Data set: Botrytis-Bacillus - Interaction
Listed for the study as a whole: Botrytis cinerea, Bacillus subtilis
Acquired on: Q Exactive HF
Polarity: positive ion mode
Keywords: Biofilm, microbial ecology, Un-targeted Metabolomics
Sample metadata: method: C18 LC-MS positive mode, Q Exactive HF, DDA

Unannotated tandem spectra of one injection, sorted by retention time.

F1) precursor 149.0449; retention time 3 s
dominant (>25%) | 149.0443 / 121.0285 / 93.0373 / 91.0579 / 75.0267 / 73.0474
intermediate (5-25%) | 138.9861 / 136.8572 / 116.9666 / 115.9701 / 78.0477 / 65.0393 / 63.9438

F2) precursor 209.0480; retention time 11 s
dominant (>25%) | 203.9383
intermediate (5-25%) | 209.0484 / 198.0647 / 185.9270 / 151.8746 / 143.9651

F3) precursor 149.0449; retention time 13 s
dominant (>25%) | 149.0449 / 121.0286 / 93.0372 / 91.0578 / 73.0475
intermediate (5-25%) | 143.9767 / 138.9854 / 116.9658 / 115.9700 / 94.0899 / 75.0270 / 65.0393

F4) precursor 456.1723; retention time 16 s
dominant (>25%) | 456.1732 / 280.1037
intermediate (5-25%) | 424.1487 / 262.0925 / 136.0619
minor (<5%) | 438.1657 / 279.1135 / 220.1137 / 97.0287

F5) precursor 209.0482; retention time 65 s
dominant (>25%) | 209.0466 / 203.9382 / 191.0713 / 173.9239 / 167.0708 / 163.0753 / 145.0645 / 139.0751 / 135.0806 / 121.0649 / 109.0289 / 105.0342 / 97.0285 / 93.0701 / 91.0539 / 81.0339 / 79.0548 / 76.9597

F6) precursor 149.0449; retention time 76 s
dominant (>25%) | 149.0454 / 121.0286 / 93.0376 / 91.0580 / 75.0267 / 73.0474
intermediate (5-25%) | 138.9860 / 121.0651 / 121.0377 / 116.9656 / 115.9701 / 65.0392

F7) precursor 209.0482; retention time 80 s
dominant (>25%) | 209.0456 / 203.9384 / 191.0703 / 163.0752 / 143.9645 / 109.0280 / 52.9818

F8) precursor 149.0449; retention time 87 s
dominant (>25%) | 149.0446 / 93.0372 / 91.0579 / 73.0472
intermediate (5-25%) | 138.9863 / 121.0644 / 121.0283 / 115.9701 / 79.9494 / 75.0267 / 65.0392 / 59.0340

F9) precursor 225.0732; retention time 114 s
dominant (>25%) | 225.0720 / 193.8623 / 179.0709 / 161.0600 / 149.0604 / 133.0650 / 85.0285 / 75.9024

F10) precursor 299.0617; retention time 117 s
dominant (>25%) | 299.0617 / 267.1128 / 223.0868
intermediate (5-25%) | 285.0281 / 283.0306 / 249.1021 / 222.2815 / 211.0858
minor (<5%) | 281.0510 / 267.0799 / 222.2566 / 185.0697 / 109.0292 / 91.0582 / 73.0473

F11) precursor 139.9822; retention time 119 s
dominant (>25%) | 139.9822 / 116.9662
intermediate (5-25%) | 98.9560 / 80.9457
minor (<5%) | 112.0760 / 95.0492 / 94.0656 / 69.0707

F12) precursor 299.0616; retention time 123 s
dominant (>25%) | 267.1126 / 223.0864
intermediate (5-25%) | 299.0617 / 249.1022 / 211.0861 / 185.0708
minor (<5%) | 285.0278 / 283.0305 / 224.1026 / 213.0662 / 207.0916 / 109.0286

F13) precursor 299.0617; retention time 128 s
dominant (>25%) | 267.1127 / 223.0866
intermediate (5-25%) | 299.0615 / 249.1023 / 211.0869
minor (<5%) | 283.0309 / 220.1859 / 185.0711

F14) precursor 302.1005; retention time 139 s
dominant (>25%) | 302.1003 / 284.1148
intermediate (5-25%) | 284.0579 / 259.0832 / 242.1176 / 214.0859 / 188.0682 / 155.0312 / 120.0510

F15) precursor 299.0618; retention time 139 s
dominant (>25%) | 267.1127 / 223.0865
intermediate (5-25%) | 299.0620 / 249.1022 / 211.0866 / 185.0711
minor (<5%) | 213.0664

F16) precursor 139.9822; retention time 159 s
dominant (>25%) | 139.9821 / 116.9661
intermediate (5-25%) | 98.9557 / 80.9457 / 74.0971
minor (<5%) | 106.8663 / 83.9901 / 75.0096

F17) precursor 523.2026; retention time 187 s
dominant (>25%) | 284.0865 / 208.0084 / 62.9823
intermediate (5-25%) | 258.0599 / 95.0495
minor (<5%) | 446.8799 / 350.8936 / 346.7106 / 139.1402 / 88.9825 / 67.0548

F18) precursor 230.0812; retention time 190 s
dominant (>25%) | 212.0705 / 184.0757 / 156.0807
intermediate (5-25%) | 129.0700
minor (<5%) | 230.0809

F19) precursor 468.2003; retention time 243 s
dominant (>25%) | 468.2050
intermediate (5-25%) | 450.1905 / 421.2843 / 371.1563 / 361.1668 / 348.1601 / 344.1603 / 288.0967 / 282.1480 / 275.0933 / 258.0734 / 247.0997 / 246.0915 / 233.0834 / 212.0691 / 140.0677 / 138.0525 / 111.0441

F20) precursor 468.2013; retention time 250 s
dominant (>25%) | 468.2016 / 219.8089
intermediate (5-25%) | 450.1893 / 390.1702 / 378.1679 / 348.1593 / 344.1635 / 335.1157 / 304.1672 / 303.3324 / 282.1487 / 275.0959 / 247.1000 / 246.0911 / 233.0838 / 212.2078 / 136.0958 / 133.8689 / 111.0440 / 90.1004 / 70.0744

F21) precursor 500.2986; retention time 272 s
dominant (>25%) | 500.2984
intermediate (5-25%) | 482.2855 / 353.2282 / 342.1684 / 335.2181 / 334.2355 / 228.2430 / 223.1414 / 188.0680
minor (<5%) | 118.8638

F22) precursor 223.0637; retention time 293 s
dominant (>25%) | 223.0625 / 209.0118 / 185.0704 / 149.1153 / 95.0856 / 91.0577 / 73.0473
intermediate (5-25%) | 150.1122 / 107.0858 / 99.0809

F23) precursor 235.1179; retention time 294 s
dominant (>25%) | 227.0765 / 225.0972 / 199.0452 / 197.0660 / 183.0504 / 171.0139 / 169.0347 / 155.0190
intermediate (5-25%) | 211.0814 / 207.0866 / 185.0296 / 179.0553 / 172.9931 / 156.9985 / 153.0035 / 151.0242
minor (<5%) | 220.1781 / 220.0818 / 181.0350 / 165.0394 / 137.0083

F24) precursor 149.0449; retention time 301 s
dominant (>25%) | 149.0452 / 121.0287 / 93.0367 / 91.0580 / 73.0473
intermediate (5-25%) | 121.0386 / 93.0705 / 75.0267 / 65.0393 / 50.9078

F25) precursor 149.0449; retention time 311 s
dominant (>25%) | 149.0449 / 121.0291 / 93.0369 / 91.0578 / 73.0474 / 65.0393
intermediate (5-25%) | 75.0268

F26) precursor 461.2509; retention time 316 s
dominant (>25%) | 461.2503
intermediate (5-25%) | 335.2192 / 303.3466 / 195.0981 / 139.0545 / 120.0888 / 119.0856 / 90.9436

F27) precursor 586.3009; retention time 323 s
dominant (>25%) | 119.0857
intermediate (5-25%) | 135.0803 / 133.0649 / 71.0927

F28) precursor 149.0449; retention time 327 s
dominant (>25%) | 149.0451 / 121.0286 / 93.0367 / 91.0579 / 73.0473
intermediate (5-25%) | 121.0388 / 75.0268 / 65.0393

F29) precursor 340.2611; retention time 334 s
dominant (>25%) | 98.9845 / 74.0970
intermediate (5-25%) | 224.4003 / 224.3772 / 57.0705
minor (<5%) | 127.4247 / 125.3729 / 99.2545 / 76.6072

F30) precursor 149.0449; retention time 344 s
dominant (>25%) | 149.0443 / 121.0286 / 93.0370 / 91.0581 / 73.0474
intermediate (5-25%) | 121.0389 / 111.0448 / 75.0266 / 65.0393

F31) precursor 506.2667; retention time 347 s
dominant (>25%) | 74.0970
intermediate (5-25%) | 218.7731 / 119.0858 / 57.0705

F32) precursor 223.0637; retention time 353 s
dominant (>25%) | 223.0639 / 217.7574 / 91.0577
intermediate (5-25%) | 167.0332 / 149.0238

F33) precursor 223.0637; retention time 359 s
dominant (>25%) | 223.0634 / 217.8807 / 217.8542
intermediate (5-25%) | 103.0503 / 91.0576

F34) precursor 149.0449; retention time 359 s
dominant (>25%) | 149.0452 / 121.0390 / 121.0287 / 93.0373 / 91.0579 / 73.0473 / 65.0395
intermediate (5-25%) | 93.0701 / 75.0268

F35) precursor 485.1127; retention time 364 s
dominant (>25%) | 485.1127 / 218.2163
intermediate (5-25%) | 363.9271 / 303.3174 / 133.1007
minor (<5%) | 59.9801

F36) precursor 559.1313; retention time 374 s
dominant (>25%) | 559.1317
intermediate (5-25%) | 224.4160 / 224.3962 / 182.4682 / 142.6408 / 76.2585 / 66.2219 / 66.1506 / 65.0139

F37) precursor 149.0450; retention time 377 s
dominant (>25%) | 121.0287 / 91.0580 / 73.0474 / 63.0835

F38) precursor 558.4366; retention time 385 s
dominant (>25%) | 218.0886 / 74.0970
intermediate (5-25%) | 314.5132 / 57.0707 / 54.1940 / 52.2920
minor (<5%) | 226.6199 / 82.6027 / 55.4429

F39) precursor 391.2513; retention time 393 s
dominant (>25%) | 391.2513 / 339.1472 / 323.1523 / 313.0953 / 297.1003 / 285.0639 / 281.1056 / 269.0692 / 257.0326 / 255.0535 / 253.0744 / 243.0171 / 241.0377 / 239.0588 / 227.0221 / 225.0432
intermediate (5-25%) | 365.1994 / 331.1053 / 311.1167 / 303.0749 / 295.1211 / 271.0487 / 267.0898 / 261.0282 / 229.0009 / 214.9860 / 213.0063 / 211.0270

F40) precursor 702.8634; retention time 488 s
dominant (>25%) | 226.9514 / 158.9641 / 90.9771
intermediate (5-25%) | 362.9241
minor (<5%) | 613.1071 / 122.8312 / 117.1411

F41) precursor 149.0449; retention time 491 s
dominant (>25%) | 149.0450 / 121.0288 / 120.1036 / 93.0369 / 91.0576 / 73.0473

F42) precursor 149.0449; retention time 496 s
dominant (>25%) | 149.0443 / 121.0284 / 93.0366 / 91.0578 / 75.0264 / 73.0472
intermediate (5-25%) | 137.8431 / 131.9740 / 121.0378

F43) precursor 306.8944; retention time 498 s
dominant (>25%) | 90.9771
intermediate (5-25%) | 273.1583 / 95.9986 / 53.0197
minor (<5%) | 88.0075

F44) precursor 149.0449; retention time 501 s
dominant (>25%) | 149.0447 / 121.0285 / 93.0367 / 91.0580 / 73.0471
intermediate (5-25%) | 131.9737 / 121.0378 / 113.9633 / 75.0264

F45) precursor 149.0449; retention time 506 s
dominant (>25%) | 149.0452 / 121.0285 / 93.0368 / 91.0577 / 73.0474
intermediate (5-25%) | 131.9743 / 121.0651 / 115.9707 / 113.9642 / 111.9686 / 107.9061 / 107.0168 / 75.0266 / 68.8836 / 62.0591

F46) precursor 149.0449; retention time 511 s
dominant (>25%) | 149.0448 / 143.9273 / 121.0292 / 115.9702 / 93.0369 / 91.0580 / 73.0472
intermediate (5-25%) | 134.0885 / 125.9164 / 121.0377 / 113.9643 / 107.9062 / 75.0266 / 72.9377 / 65.0391 / 54.9415

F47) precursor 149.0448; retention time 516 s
dominant (>25%) | 149.0447 / 121.0284 / 115.9702 / 107.9064 / 93.0373 / 91.0578 / 75.0267 / 73.0474
intermediate (5-25%) | 143.9278 / 142.1568 / 138.9865 / 125.9162 / 113.9640 / 84.0499

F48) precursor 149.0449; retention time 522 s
dominant (>25%) | 149.0443 / 121.0285 / 115.9704 / 107.9064 / 93.0369 / 91.0579 / 75.0265 / 73.0474
intermediate (5-25%) | 143.9272 / 138.9864 / 116.9665 / 79.9494 / 65.9305 / 62.0254

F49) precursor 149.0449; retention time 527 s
dominant (>25%) | 149.0448 / 121.0286 / 115.9705 / 107.9060 / 93.0373 / 91.0579 / 73.0473
intermediate (5-25%) | 143.9266 / 138.9861 / 116.9663 / 79.9490 / 75.0267 / 72.9376

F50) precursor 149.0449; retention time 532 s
dominant (>25%) | 149.0446 / 121.0288 / 115.9703 / 93.0368 / 91.0579 / 75.0269 / 73.0472
intermediate (5-25%) | 143.9770 / 143.9274 / 138.9862 / 121.0375 / 116.9669 / 107.9064 / 106.0070 / 79.9492 / 72.9375

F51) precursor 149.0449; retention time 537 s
dominant (>25%) | 149.0442 / 121.0287 / 115.9701 / 93.0371 / 91.0579 / 73.0473
intermediate (5-25%) | 143.9269 / 138.9861 / 121.0378 / 116.9666 / 107.9062 / 76.8814 / 75.0267 / 65.0391
